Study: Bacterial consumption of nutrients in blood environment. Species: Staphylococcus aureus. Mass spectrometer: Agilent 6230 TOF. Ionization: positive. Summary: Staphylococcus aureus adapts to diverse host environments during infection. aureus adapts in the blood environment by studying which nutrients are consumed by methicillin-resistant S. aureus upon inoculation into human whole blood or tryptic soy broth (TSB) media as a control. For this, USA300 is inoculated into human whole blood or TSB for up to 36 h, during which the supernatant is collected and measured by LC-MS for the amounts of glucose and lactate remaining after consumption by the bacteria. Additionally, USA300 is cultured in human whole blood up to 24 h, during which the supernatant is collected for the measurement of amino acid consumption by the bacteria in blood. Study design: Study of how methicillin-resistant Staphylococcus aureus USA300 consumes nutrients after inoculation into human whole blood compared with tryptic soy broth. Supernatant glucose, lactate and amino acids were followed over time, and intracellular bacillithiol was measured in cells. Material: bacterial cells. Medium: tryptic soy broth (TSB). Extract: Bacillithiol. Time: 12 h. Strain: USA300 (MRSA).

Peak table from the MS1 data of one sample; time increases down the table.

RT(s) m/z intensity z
809 192.153 6.8e3 -
809 76.047 6.4e3 -
810 298.280 6.3e3 -
811 297.282 2.5e4 -
811 177.078 1.5e4 -
811 350.326 8.7e3 -
811 337.251 7.5e3 -
811 309.278 7.0e3 -
811 250.193 5.8e3 -
812 339.284 9.4e3 -
812 184.079 6.8e3 -
812 167.152 6.2e3 -
812 318.236 5.8e3 -
812 206.071 5.7e3 -
813 290.240 2.7e4 1
813 333.282 2.1e4 -
813 292.222 1.3e4 -
813 268.221 1.0e4 -
813 399.282 6.0e3 -
813 369.250 5.8e3 -
814 325.278 1.4e4 -
814 282.237 1.3e4 -
814 242.086 1.3e4 -
814 209.082 8.2e3 -
814 363.272 6.5e3 -
814 362.767 6.0e3 -
815 200.034 7.0e3 -
815 451.379 5.8e3 -
816 311.297 1.6e4 -
816 132.108 1.3e4 -
816 227.130 6.8e3 -
816 351.288 6.5e3 -
817 281.252 1.0e4 -
817 279.099 5.7e3 -
818 154.136 1.1e4 -
819 233.074 6.7e3 -
819 389.300 6.5e3 -
820 353.301 9.8e3 -
820 437.362 8.8e3 -
820 421.328 7.3e3 -
820 449.306 6.1e3 -
820 408.321 5.9e3 -
821 373.311 1.9e4 -
821 351.272 6.8e3 -
821 291.226 6.4e3 -
821 582.419 6.1e3 -
821 285.087 6.1e3 -
821 369.243 5.6e3 -
822 296.266 1.7e4 -
822 132.106 1.4e4 -
822 238.206 8.4e3 -
822 513.816 7.3e3 2
823 363.261 9.5e3 -
823 255.225 9.2e3 -
823 132.133 7.2e3 -
823 211.175 6.6e3 -
824 225.212 4.7e4 -
824 339.291 1.3e4 -
824 226.210 7.4e3 -
826 387.327 1.1e4 -
826 361.281 7.6e3 -
826 213.116 7.5e3 -
827 252.224 4.3e4 1
827 285.091 7.3e3 -
827 294.870 5.8e3 -
827 339.219 5.8e3 -
828 498.811 4.0e4 2
828 996.596 1.7e4 1
828 442.799 1.1e4 -
828 213.112 8.0e3 -
828 144.120 6.9e3 -
828 365.305 6.5e3 -
828 393.303 6.0e3 -
832 151.628 1.1e4 -
832 76.047 6.8e3 -
833 323.298 2.8e4 1
833 254.239 1.8e4 1
833 83.050 1.4e4 -
833 126.063 5.6e3 -
834 243.117 6.4e3 -
835 325.277 8.6e3 -
835 725.472 5.7e3 -
836 282.235 8.8e3 -
836 213.116 7.9e3 -
837 487.311 1.1e4 1
837 227.129 6.5e3 -
838 384.780 3.6e4 2
838 389.307 1.5e4 -
839 768.538 7.2e3 1
839 394.256 5.8e3 -
840 321.248 1.3e4 -
840 351.290 1.0e4 -
840 322.244 7.7e3 -
840 91.074 7.3e3 -
840 318.236 6.4e3 -
841 201.180 8.7e3 -
841 724.972 6.8e3 -
842 483.654 7.0e3 3
843 213.113 7.5e3 -
843 195.124 6.4e3 -
844 219.165 5.7e3 -
845 882.568 1.6e4 1
846 425.783 3.4e4 2
846 850.542 2.1e4 1
846 322.250 6.0e3 -
847 242.089 1.6e4 -
848 285.094 6.6e3 -
849 403.325 1.7e4 1
849 213.116 7.9e3 -
851 295.219 8.9e3 -
852 184.087 8.0e3 -
853 393.303 9.1e3 -
855 195.112 6.3e3 -
855 391.787 6.0e3 2
857 350.331 8.3e3 -
857 384.163 6.0e3 -
858 268.254 7.4e3 -
859 243.121 6.1e3 -
860 381.222 6.0e3 -
864 243.119 6.8e3 -
866 205.162 1.3e4 2
866 293.183 6.5e3 -
868 459.392 6.4e3 -
869 132.111 1.4e4 -
870 224.183 9.0e3 -
871 361.242 1.7e4 1
871 350.327 7.1e3 -
879 407.319 9.1e3 -
879 243.119 6.8e3 -
880 91.073 8.1e3 -
881 247.095 8.6e3 -
882 561.374 6.3e3 2
882 399.253 5.8e3 -
883 242.092 1.6e4 -
883 103.124 1.2e4 -
883 131.572 6.8e3 -
883 215.131 6.8e3 -
883 227.131 6.4e3 -
884 359.296 6.0e3 -
885 142.094 7.5e3 -
886 158.157 9.8e3 -
888 169.624 6.6e3 -
888 235.141 6.0e3 -
888 214.684 5.8e3 -
888 381.216 5.7e3 -
889 184.090 8.6e3 -
891 207.675 7.9e3 -
892 335.259 5.7e3 -
893 227.127 7.5e3 -
895 243.058 6.5e3 -
897 374.170 5.7e3 -
901 213.116 8.1e3 -
901 153.078 7.6e3 -
902 235.146 5.7e3 -
903 176.143 5.7e3 -
904 213.114 7.8e3 -
906 195.121 7.5e3 -
908 297.065 6.2e3 -
908 399.253 5.9e3 -
909 480.213 1.3e4 -
909 206.071 5.7e3 -
910 246.092 4.8e4 -
910 384.162 6.6e3 -
911 264.107 6.9e3 -
915 183.090 2.9e4 -
916 305.149 6.0e3 -
918 383.154 2.5e4 -
918 242.089 1.4e4 -
919 103.091 2.0e4 -
919 526.370 9.5e3 -
919 351.241 6.5e3 -
920 425.305 6.4e3 -
921 242.094 1.3e4 -
921 351.247 7.5e3 3
922 583.384 1.4e4 1
922 322.190 1.3e4 -
922 389.263 1.0e4 3
922 280.260 7.2e3 -
922 526.870 6.1e3 -
923 195.117 6.7e3 -
923 215.133 6.2e3 -
925 583.885 9.8e3 -
925 221.121 6.6e3 -
927 300.161 5.8e3 -
928 178.133 9.9e3 -
928 270.152 6.9e3 -
928 399.255 6.6e3 -
929 715.306 1.2e4 1
929 284.171 1.1e4 -
930 144.121 7.0e3 -
931 243.119 6.4e3 -
934 186.153 2.6e4 2
936 443.168 6.7e3 -
937 139.564 3.8e4 -
937 279.066 6.9e3 -
939 242.083 1.8e4 -
939 322.185 1.2e4 -
939 120.068 8.1e3 -
939 131.572 7.6e3 -
939 191.052 7.4e3 -
939 260.092 6.4e3 -
940 160.178 3.3e4 1
940 236.762 6.3e3 -
941 305.124 7.7e3 -
941 225.059 5.8e3 -
942 199.998 8.2e3 -
942 279.099 5.9e3 -
943 156.075 6.7e3 -
947 184.055 6.8e3 -
948 177.085 1.3e4 -
948 209.082 8.3e3 -
949 243.056 1.2e4 -
949 91.074 8.5e3 -
950 245.058 7.8e3 -
951 285.090 9.1e3 -
952 91.071 7.7e3 -
953 233.075 6.3e3 -
959 245.055 8.5e3 -
959 279.066 7.8e3 -
961 255.117 6.0e3 -
961 359.062 6.0e3 -
963 91.072 8.3e3 -
964 360.166 5.9e3 -
966 285.088 8.5e3 -
966 144.121 7.9e3 -
967 213.111 6.6e3 -
969 399.250 5.8e3 -
972 209.082 8.1e3 -
972 217.013 5.9e3 -
974 217.017 6.0e3 -
979 279.066 8.0e3 -
980 271.049 5.8e3 -
982 245.054 7.4e3 -
983 209.081 8.0e3 -
986 83.050 1.6e4 -
988 285.090 8.0e3 -
988 126.063 6.1e3 -
991 360.171 5.8e3 -
995 184.088 9.4e3 -
997 91.073 8.6e3 -
1001 243.113 8.6e3 -
1004 217.016 5.8e3 -
1006 258.045 9.0e3 -
1009 279.066 7.3e3 -
1014 217.019 6.0e3 -
1016 242.090 1.6e4 -
1020 184.091 1.1e4 -
1022 91.074 9.6e3 -
1022 245.056 8.0e3 -
1030 120.067 7.0e3 -
1031 221.117 7.6e3 -
1035 209.081 7.0e3 -
1045 91.072 7.2e3 -
1045 360.168 5.7e3 -
1046 120.068 7.0e3 -
1047 270.152 1.0e4 -
1049 231.003 5.7e3 -
1050 245.054 7.8e3 -
1053 177.088 1.1e4 -
1054 285.091 7.2e3 -
1055 285.086 6.0e3 -
1056 279.067 8.2e3 -
1061 279.073 8.5e3 -
1067 247.093 6.8e3 -
1067 285.087 6.7e3 -
1068 399.252 5.9e3 -
1068 182.989 5.8e3 -
1069 184.094 1.2e4 -
1072 191.053 6.0e3 -
1075 398.235 5.7e3 -
1079 279.067 8.7e3 -
1079 209.082 7.1e3 -
1085 279.074 8.4e3 -
1085 120.067 6.4e3 -
1091 500.693 6.8e3 -
1092 285.089 7.4e3 -
1092 231.003 5.7e3 -
1102 144.118 7.0e3 -
1103 120.067 6.8e3 -
1105 217.015 6.4e3 -
1106 184.091 9.8e3 -
1111 177.090 1.0e4 -
1111 279.073 8.3e3 -
1111 144.120 7.2e3 -
1111 195.113 5.9e3 -
1116 242.090 1.5e4 -
1116 279.078 7.2e3 -
1117 200.002 1.0e4 -
1120 150.126 6.5e3 -
1120 209.082 6.4e3 -
1121 285.093 7.2e3 -
1124 245.053 6.5e3 -
1128 227.127 7.1e3 -
1128 191.053 5.7e3 -
1129 209.086 5.6e3 -
1133 242.094 1.3e4 -
1135 360.168 6.0e3 -
1136 245.054 7.6e3 -
1136 178.147 5.7e3 -
1137 144.121 8.1e3 -
1137 245.058 6.7e3 -
1139 242.092 1.4e4 -
1141 258.044 8.9e3 -
1142 305.129 6.7e3 -
1146 209.083 6.5e3 -
1147 217.018 6.5e3 -
1152 245.056 6.8e3 -
1152 153.077 5.7e3 -
1156 305.122 6.2e3 -
1159 83.050 1.5e4 -
1159 148.579 9.4e3 -
1162 195.118 6.3e3 -
1163 285.089 6.8e3 -
1163 217.013 6.0e3 -
1165 242.093 1.4e4 -
1166 360.167 5.7e3 -
1167 170.090 5.9e3 -
1170 245.058 6.6e3 -
1171 227.125 6.4e3 -
1179 183.095 2.1e4 -
1181 144.120 8.1e3 -
1183 217.021 6.1e3 -
1185 279.073 8.9e3 -
1186 245.055 6.3e3 -
1188 148.578 9.4e3 -
1191 148.580 8.5e3 -
1192 103.093 2.2e4 -
1192 177.089 9.2e3 -
1193 242.093 1.4e4 -
1194 120.067 7.7e3 -
1199 195.118 6.5e3 -
1200 238.112 7.8e3 -
1200 305.127 7.4e3 -
1200 142.093 6.8e3 -
1201 227.128 7.5e3 -
1201 245.058 6.1e3 -
1204 178.146 6.5e3 -
1205 217.018 6.3e3 -
1208 184.093 1.2e4 -
1209 109.042 6.4e3 -
1210 120.067 6.3e3 -
1216 500.694 8.8e3 -
1216 285.090 7.1e3 -
1216 178.138 6.7e3 -
1219 227.126 6.6e3 -
1219 245.059 5.7e3 -
1221 148.579 9.3e3 -
1221 178.141 6.2e3 -
1221 305.122 6.2e3 -
1222 227.128 7.4e3 -
1222 112.059 5.8e3 -
1223 150.126 6.9e3 -
1224 209.085 7.2e3 -
1224 170.090 5.8e3 -
1230 279.072 9.1e3 -
1230 178.134 7.2e3 -
1235 245.054 6.5e3 -
1236 224.096 5.8e3 -
1237 195.120 6.6e3 -
1238 399.250 5.8e3 -
1240 217.017 5.8e3 -
1240 150.124 5.7e3 -
1241 209.082 6.0e3 -
1245 120.068 5.9e3 -
1245 191.053 5.8e3 -
1250 245.053 6.8e3 -
1253 193.157 6.7e3 -
1253 153.077 5.9e3 -
1255 221.118 7.4e3 -
1257 91.073 9.5e3 -
1257 305.123 7.4e3 -
1259 195.117 7.2e3 -
1267 184.094 1.1e4 -
1267 305.127 7.1e3 -
1269 245.056 6.6e3 -
1271 184.091 1.0e4 -
1271 178.134 8.0e3 -
1279 224.096 6.1e3 -
1284 120.068 7.5e3 -
1284 144.118 6.9e3 -
1287 131.572 6.5e3 -
1288 209.078 5.7e3 -
1289 500.694 7.6e3 -
1290 183.095 2.0e4 -
1292 209.083 6.0e3 -
1294 221.119 6.6e3 -
1295 150.126 7.4e3 -
1296 242.093 1.4e4 -
1299 242.091 1.4e4 -
1302 227.128 7.6e3 -
1303 148.581 7.8e3 -
1306 305.127 8.0e3 -
1306 120.067 5.8e3 -
1309 285.093 7.5e3 -
1309 245.056 6.4e3 -
1312 381.209 6.0e3 -
1315 178.134 8.0e3 -
1318 183.094 1.9e4 -
1318 103.124 9.7e3 -
1319 242.094 1.5e4 -
